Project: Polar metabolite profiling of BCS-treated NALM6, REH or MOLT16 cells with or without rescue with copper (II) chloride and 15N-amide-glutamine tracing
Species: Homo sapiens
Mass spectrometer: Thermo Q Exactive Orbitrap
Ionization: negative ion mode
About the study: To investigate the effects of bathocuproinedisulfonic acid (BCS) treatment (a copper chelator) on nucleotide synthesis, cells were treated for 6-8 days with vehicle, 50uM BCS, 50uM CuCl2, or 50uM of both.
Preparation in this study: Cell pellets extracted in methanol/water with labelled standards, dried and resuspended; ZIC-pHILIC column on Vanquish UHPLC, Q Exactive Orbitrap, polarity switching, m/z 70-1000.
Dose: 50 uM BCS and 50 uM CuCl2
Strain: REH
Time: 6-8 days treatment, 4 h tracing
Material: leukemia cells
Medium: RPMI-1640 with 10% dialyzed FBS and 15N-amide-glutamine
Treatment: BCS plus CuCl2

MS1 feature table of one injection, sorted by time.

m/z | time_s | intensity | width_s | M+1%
784.151 | 450 | 2.9e5 | 12 | 39
244.047 | 450 | 2.7e5 | 26 | -
114.021 | 450 | 2.4e5 | 19 | -
153.993 | 450 | 1.8e5 | 10 | -
394.760 | 450 | 1.7e5 | 7 | -
275.998 | 451 | 1.4e6 | 17 | -
389.074 | 451 | 2.4e5 | 18 | -
298.003 | 451 | 8.6e5 | 23 | 15
189.092 | 451 | 2.9e5 | 10 | -
169.016 | 451 | 1.5e5 | 26 | -
460.079 | 452 | 7.6e5 | 22 | -
290.033 | 452 | 2.7e5 | 16 | -
397.042 | 453 | 1.4e6 | 12 | 22
287.059 | 453 | 3.8e5 | 35 | -
487.096 | 453 | 2.6e5 | 19 | -
307.037 | 453 | 2.2e5 | 19 | -
129.026 | 453 | 1.8e5 | 7 | -
196.980 | 453 | 1.7e5 | 10 | -
351.012 | 454 | 1.0e6 | 79 | -
453.089 | 454 | 7.8e5 | 19 | 18
164.990 | 454 | 4.1e5 | 39 | -
183.001 | 454 | 3.6e5 | 32 | -
242.177 | 454 | 3.6e5 | 74 | -
355.053 | 454 | 2.6e5 | 16 | -
193.036 | 454 | 1.7e5 | 6 | -
260.054 | 454 | 1.6e5 | 7 | -
182.095 | 454 | 1.5e5 | 13 | -
304.036 | 455 | 2.2e6 | 18 | -
306.036 | 455 | 7.7e5 | 18 | -
166.056 | 455 | 4.7e5 | 66 | -
105.023 | 455 | 2.7e5 | 12 | -
170.047 | 455 | 2.3e5 | 29 | -
469.084 | 455 | 2.0e5 | 25 | -
188.026 | 455 | 1.7e5 | 13 | -
297.047 | 457 | 4.6e5 | 12 | -
279.036 | 457 | 1.6e5 | 9 | -
106.024 | 457 | 1.5e6 | 15 | -
212.076 | 457 | 9.9e5 | 96 | -
189.022 | 457 | 6.7e5 | 16 | -
301.068 | 457 | 5.4e5 | 16 | 16
